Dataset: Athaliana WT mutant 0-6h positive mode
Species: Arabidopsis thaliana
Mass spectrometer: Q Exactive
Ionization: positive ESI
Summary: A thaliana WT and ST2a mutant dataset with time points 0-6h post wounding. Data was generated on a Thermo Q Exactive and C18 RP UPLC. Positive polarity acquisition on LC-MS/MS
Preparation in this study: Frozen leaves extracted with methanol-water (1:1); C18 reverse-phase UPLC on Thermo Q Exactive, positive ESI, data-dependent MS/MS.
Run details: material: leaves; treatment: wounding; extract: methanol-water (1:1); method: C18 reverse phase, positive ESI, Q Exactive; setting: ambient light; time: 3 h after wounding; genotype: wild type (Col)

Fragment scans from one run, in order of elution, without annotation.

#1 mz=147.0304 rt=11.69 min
strong (>30%): 124.0150
medium (5-30%): 147.0306 142.0253 123.9644 122.0194 97.0079 78.9975 64.9278 60.9871
weak (<5%): 120.0237 106.0046 105.9540 99.0035 82.9889 56.0583

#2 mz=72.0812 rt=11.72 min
strong (>30%): 72.0813
medium (5-30%): 57.0579 55.0549
weak (<5%): 56.0501 55.0185 53.0393 53.0179

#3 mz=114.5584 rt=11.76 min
strong (>30%): 71.0297
medium (5-30%): 100.0246 62.0244
weak (<5%): 94.0455 91.9999 82.9947 80.0349 79.0548 70.9297 51.9914

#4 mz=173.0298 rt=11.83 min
strong (>30%): 150.0141 122.0194 99.0036
medium (5-30%): 173.0300 145.0351 132.0036 104.0089 97.0080 90.9037 80.9932 78.9976 60.9871
weak (<5%): 149.9401 131.9299 126.9983 120.0236

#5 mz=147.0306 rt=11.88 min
strong (>30%): 124.0150
medium (5-30%): 147.0307 142.0254 123.9644 97.0080 78.9975 64.9278 60.9871
weak (<5%): 122.0193 120.0237 106.0046 105.9540 99.0036 56.0582

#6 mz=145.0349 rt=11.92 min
strong (>30%): 122.0194 121.9663 62.9297
medium (5-30%): 145.0351 97.0079 78.9975 60.9871
weak (<5%): 140.0297 120.0238 104.0087 103.9559 99.0036 93.0370 80.9932 75.0266

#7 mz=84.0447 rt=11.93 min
strong (>30%): 84.0449
medium (5-30%): 56.0501
weak (<5%): 73.9364 55.9733 53.0513

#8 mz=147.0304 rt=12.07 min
strong (>30%): 124.0150
medium (5-30%): 147.0308 142.0254 123.9644 97.0079 78.9975 64.9279 60.9871
weak (<5%): 122.0193 120.0237 119.0857 106.0046 105.9540 99.0035 83.0689 80.9930 56.0582

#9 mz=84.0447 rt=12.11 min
strong (>30%): 84.0449
medium (5-30%): 56.0501
weak (<5%): 57.0341

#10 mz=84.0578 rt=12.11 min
strong (>30%): 84.0561 56.0501

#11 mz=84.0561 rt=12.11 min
strong (>30%): 84.0561 56.0501
weak (<5%): 80.9246 72.8986 63.0117 57.9608

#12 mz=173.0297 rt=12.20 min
strong (>30%): 150.0141 122.0193 99.0036
medium (5-30%): 173.0299 145.0351 132.0035 104.0089 97.0080 90.9036 80.9932 78.9975 60.9871
weak (<5%): 149.9403 131.9297 108.9879

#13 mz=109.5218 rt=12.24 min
strong (>30%): 87.0045 77.9993
medium (5-30%): 90.9481 72.9377
weak (<5%): 96.0096 94.0415 89.0087 86.0069 74.9981 71.9408 68.9939 65.9929 55.9350

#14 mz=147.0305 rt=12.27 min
strong (>30%): 124.0150
medium (5-30%): 147.0307 142.0253 123.9644 97.0079 78.9975 64.9278 60.9871
weak (<5%): 122.0194 120.0236 119.0856 106.0045 105.9542 99.0035 91.0546 83.0689 80.9932 56.0582

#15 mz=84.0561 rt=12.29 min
strong (>30%): 84.0561 56.0501
weak (<5%): 62.0009 55.0154

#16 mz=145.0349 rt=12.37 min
strong (>30%): 122.0193 121.9662 62.9297
medium (5-30%): 145.0350 97.0080 78.9975 60.9871
weak (<5%): 140.0296 130.0778 120.0238 104.0088 103.9559 99.0036 93.0370 80.9932 75.0266

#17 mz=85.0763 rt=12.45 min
strong (>30%): 85.0765 68.0501 57.0535
medium (5-30%): 70.9145 56.0501

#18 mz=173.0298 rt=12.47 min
strong (>30%): 150.0141 122.0194 99.0036
medium (5-30%): 173.0300 145.0351 132.0035 104.0089 97.0079 90.9036 80.9931 78.9975 60.9871
weak (<5%): 149.9401 131.9298 126.9982 120.0238

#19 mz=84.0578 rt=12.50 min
strong (>30%): 84.0561 56.0501
medium (5-30%): 67.0296

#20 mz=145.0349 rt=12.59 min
strong (>30%): 122.0194 121.9663 62.9296
medium (5-30%): 145.0351 97.0080 78.9975 60.9871
weak (<5%): 140.0298 120.0237 117.0701 105.0702 104.0089 103.9558 99.0037 93.0371 80.9932 75.0266

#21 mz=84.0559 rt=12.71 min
strong (>30%): 84.0561 56.0501

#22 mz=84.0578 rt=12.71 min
strong (>30%): 84.0561 56.0501
weak (<5%): 67.0296

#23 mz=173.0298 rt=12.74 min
strong (>30%): 150.0141 122.0193 99.0036
medium (5-30%): 173.0300 145.0351 132.0035 97.0079 80.9931 78.9975 60.9871
weak (<5%): 149.9402 131.9298 126.9982 120.0236 111.0442 104.0089 100.0246 90.9036

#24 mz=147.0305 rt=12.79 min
strong (>30%): 124.0150
medium (5-30%): 147.0308 142.0254 123.9644 97.0080 78.9975 64.9279 60.9871
weak (<5%): 122.0193 120.0237 106.0047 105.9540 99.0037 80.9931 56.0582 55.0549

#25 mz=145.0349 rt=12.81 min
strong (>30%): 122.0193 121.9662 62.9297
medium (5-30%): 145.0351 97.0079 78.9975 60.9871
weak (<5%): 140.0296 120.0238 104.0090 103.9559 99.0036 93.0371 80.9932 80.9402 75.0266

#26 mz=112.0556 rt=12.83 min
strong (>30%): 89.0024
medium (5-30%): 100.0247 98.0076 89.0400 80.0349 70.0657
weak (<5%): 102.0687 100.9569 96.0442 84.0814 79.9973 70.0354 59.9309 55.0421

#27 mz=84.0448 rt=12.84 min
strong (>30%): 84.0449
medium (5-30%): 56.0501
weak (<5%): 62.9505

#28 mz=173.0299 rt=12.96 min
strong (>30%): 150.0141 122.0194 99.0036
medium (5-30%): 173.0300 145.0351 132.0036 97.0080 80.9931 78.9975 60.9871
weak (<5%): 149.9403 126.9984 120.0237 104.0089 90.9037

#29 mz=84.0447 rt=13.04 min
strong (>30%): 84.0449
medium (5-30%): 56.0501
weak (<5%): 80.9034 68.9658 56.0200

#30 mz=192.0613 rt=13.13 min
strong (>30%): 128.0193 105.0035 100.0246
medium (5-30%): 151.0351 146.0296 123.0403 118.0350 110.0089 86.9931 82.0142 68.9827 68.9526
weak (<5%): 169.0346 140.0297 123.9644 123.0140 119.0491 68.9433

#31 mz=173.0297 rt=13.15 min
strong (>30%): 150.0141 122.0194 99.0036
medium (5-30%): 173.0300 145.0351 132.0036 97.0080 80.9931 78.9976 60.9871
weak (<5%): 149.9402 120.0236 104.0089 90.9036

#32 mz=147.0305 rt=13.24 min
strong (>30%): 124.0150
medium (5-30%): 147.0308 142.0254 123.9644 97.0080 78.9976 64.9279 60.9871
weak (<5%): 122.0193 120.0556 120.0238 106.0047 105.9541 99.0036 83.0691 82.9889 61.0113 56.0583

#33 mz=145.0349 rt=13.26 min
strong (>30%): 122.0194 121.9663 97.0080 62.9297
medium (5-30%): 145.0351 103.9557 93.0371 78.9976 60.9871
weak (<5%): 140.0298 130.0778 120.0237 117.0701 105.0703 104.0091 99.0036 80.9932 75.0267

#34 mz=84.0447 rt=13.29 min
strong (>30%): 84.0449
medium (5-30%): 56.0501
weak (<5%): 77.8895 58.9950

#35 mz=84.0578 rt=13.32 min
strong (>30%): 84.0561 56.0501
weak (<5%): 71.0935 67.0298 50.0676

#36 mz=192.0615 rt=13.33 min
strong (>30%): 128.0194 105.0036 100.0247 86.9932
medium (5-30%): 151.0352 146.0297 123.0405 118.0351 110.0089 82.0143 68.9827 68.9433
weak (<5%): 141.0509 123.9646 123.0140 118.9840 105.0701 68.9527

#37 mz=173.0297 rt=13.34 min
strong (>30%): 150.0141 122.0193 99.0036
medium (5-30%): 173.0300 145.0351 132.0035 104.0089 97.0079 80.9932 78.9975 60.9871
weak (<5%): 149.9402 131.9299 120.0236 90.9036

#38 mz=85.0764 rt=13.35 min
strong (>30%): 85.0765
medium (5-30%): 82.1005 68.0500 57.0535

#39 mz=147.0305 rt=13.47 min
strong (>30%): 124.0150
medium (5-30%): 147.0308 142.0255 123.9645 97.0080 78.9975 64.9278 60.9871
weak (<5%): 122.0194 120.0238 105.9542 102.0133 99.0037 91.0547 80.9933 61.0112 56.0583 55.0549

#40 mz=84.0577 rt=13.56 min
strong (>30%): 84.0561 56.0501
weak (<5%): 78.0783

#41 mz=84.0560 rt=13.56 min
strong (>30%): 84.0560 56.0501
medium (5-30%): 57.0342
weak (<5%): 50.9718

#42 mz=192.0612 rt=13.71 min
strong (>30%): 128.0194 105.0036 100.0247
medium (5-30%): 151.0352 146.0298 123.0404 118.0351 110.0089 86.9932 82.0143 68.9827 68.9433
weak (<5%): 169.0350 141.9592 123.9643 123.0141 118.9841 68.9528

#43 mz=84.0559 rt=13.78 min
strong (>30%): 84.0561 56.0501
weak (<5%): 57.0535 57.0341

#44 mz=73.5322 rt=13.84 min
strong (>30%): 56.0501
medium (5-30%): 63.7127 63.6570 61.0184 53.6441 53.4779

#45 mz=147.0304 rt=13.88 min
strong (>30%): 124.0150 123.9644 64.9278
medium (5-30%): 147.0308 142.0252 97.0080 78.9975 60.9871
weak (<5%): 122.0193 120.0237 119.0858 106.0044 105.9542 99.0036 65.0062 61.0113 56.0582 55.0549

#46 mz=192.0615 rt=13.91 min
strong (>30%): 128.0193 100.0246 86.9932
medium (5-30%): 151.0352 146.0297 123.0403 118.0350 110.0089 105.0035 82.0143 68.9827 68.9526 68.9433
weak (<5%): 169.0455 141.9591 123.9646 123.0140 56.9654

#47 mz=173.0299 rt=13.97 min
strong (>30%): 150.0141 122.0194 99.0036
medium (5-30%): 173.0300 145.0351 132.0036 104.0089 97.0080 90.9037 80.9932 78.9975 60.9871
weak (<5%): 149.9403 143.0855 131.0854 120.0237 108.9878 100.0246

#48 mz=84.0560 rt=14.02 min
strong (>30%): 84.0561 56.0501
medium (5-30%): 57.0534
weak (<5%): 74.9367 57.0341 51.9439

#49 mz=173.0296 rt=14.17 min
strong (>30%): 150.0142 122.0194 99.0036
medium (5-30%): 173.0301 145.0353 132.0036 104.0089 97.0080 90.9037 80.9932 78.9976 60.9871
weak (<5%): 158.0727 149.9403 145.1011 131.9297 131.0856 55.9350

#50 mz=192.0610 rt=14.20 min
strong (>30%): 128.0193 105.0036 100.0247
medium (5-30%): 151.0352 146.0297 123.0405 118.0351 110.0088 86.9932 82.0142 68.9827 68.9433
weak (<5%): 169.0346 146.9807 123.9645 123.0138 118.9841 68.9527

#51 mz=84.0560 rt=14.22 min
strong (>30%): 84.0561 56.0501
medium (5-30%): 57.0536
weak (<5%): 69.0337 62.8911 57.0342

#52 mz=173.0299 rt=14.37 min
strong (>30%): 150.0141 122.0194 99.0036
medium (5-30%): 173.0300 149.9402 145.0351 132.0036 104.0090 97.0080 90.9036 80.9932 78.9975 60.9871
weak (<5%): 131.9299 131.0856 127.0025 100.0246 55.9350

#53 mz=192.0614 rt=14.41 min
strong (>30%): 128.0193 105.0035 100.0247 86.9932
medium (5-30%): 151.0352 146.0298 123.0406 118.0350 110.0090 82.0142 68.9827 68.9433
weak (<5%): 184.8584 169.0345 123.9645 123.0140 116.0166 68.9527

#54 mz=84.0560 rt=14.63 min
strong (>30%): 56.0501
medium (5-30%): 57.0535
weak (<5%): 76.0401 67.9482

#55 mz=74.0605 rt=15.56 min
strong (>30%): 74.0606 56.0501
weak (<5%): 57.0341

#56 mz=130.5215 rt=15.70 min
strong (>30%): 126.9720 108.0231 85.0073 67.9355
medium (5-30%): 128.9512 113.9638 110.0202 93.0370 87.0045 82.0530 77.9994 76.0020 72.0813 68.9433
weak (<5%): 67.0296 59.0610 55.9350 51.9406

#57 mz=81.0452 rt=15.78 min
strong (>30%): 81.0452 54.0345
medium (5-30%): 79.0548 53.9981
weak (<5%): 50.0251

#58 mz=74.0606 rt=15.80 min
strong (>30%): 74.0606 56.0501
weak (<5%): 57.0341

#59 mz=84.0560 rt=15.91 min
strong (>30%): 57.0535 56.0501
weak (<5%): 70.1013

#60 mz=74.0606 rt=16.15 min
strong (>30%): 74.0606 56.0501
weak (<5%): 57.0341

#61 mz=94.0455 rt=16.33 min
strong (>30%): 71.0297
medium (5-30%): 62.0244
weak (<5%): 94.0454 82.0143 80.0349

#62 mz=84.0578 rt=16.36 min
strong (>30%): 84.0561 57.0535 56.0501
weak (<5%): 70.9991 69.0961 67.9527

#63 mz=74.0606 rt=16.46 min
strong (>30%): 74.0606 56.0501
weak (<5%): 57.0341

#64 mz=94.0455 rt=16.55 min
strong (>30%): 71.0297
medium (5-30%): 62.0245
weak (<5%): 94.0456 82.0143 80.0349 72.9897

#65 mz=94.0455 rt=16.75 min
strong (>30%): 71.0297
medium (5-30%): 94.0456 62.0244
weak (<5%): 83.0395 82.0144 80.0350 67.0549 67.0422 57.0213 53.9931 53.0268 52.0190

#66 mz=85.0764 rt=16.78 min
strong (>30%): 85.0765
medium (5-30%): 68.0501 58.0658
weak (<5%): 56.0500

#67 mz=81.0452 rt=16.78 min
strong (>30%): 81.0452 54.0345
medium (5-30%): 53.9981
weak (<5%): 77.9115 57.0650

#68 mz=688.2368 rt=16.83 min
strong (>30%): 629.2239
medium (5-30%): 596.2574 554.2477 527.1567 487.1597 483.1662 455.1705 427.1751 412.1526 411.1444 400.1647 397.1296 184.0732 124.9998 86.0968
weak (<5%): 440.1485 398.1369 396.1200

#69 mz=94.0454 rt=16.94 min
strong (>30%): 71.0297
medium (5-30%): 94.0454 62.0244 52.0188
weak (<5%): 70.0292 68.9380 68.0500 67.0548 67.0421 54.0344 53.0267

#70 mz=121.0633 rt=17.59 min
strong (>30%): 121.0636 81.0453
weak (<5%): 106.0529 106.0403 105.0451 94.0655 94.0529 94.0405 93.0452 80.0499 80.0375 67.0297 54.0345 53.0393 53.0267 52.0189

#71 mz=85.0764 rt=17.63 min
strong (>30%): 85.0765
medium (5-30%): 68.0500 58.0658
weak (<5%): 57.0453 56.0503

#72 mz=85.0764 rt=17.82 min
strong (>30%): 85.0765
medium (5-30%): 68.0501 58.0658
weak (<5%): 80.0333 56.0501

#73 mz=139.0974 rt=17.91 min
strong (>30%): 139.0977 122.0713 97.0764 96.0811 70.0657
medium (5-30%): 122.0966 112.0870 111.0918 98.0716 97.0638 96.0560 95.0607 94.0654 81.0452 80.0500 68.0500 56.0501 54.0345

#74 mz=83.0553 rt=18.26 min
strong (>30%): 57.0535 56.0501
weak (<5%): 67.0297 55.0423
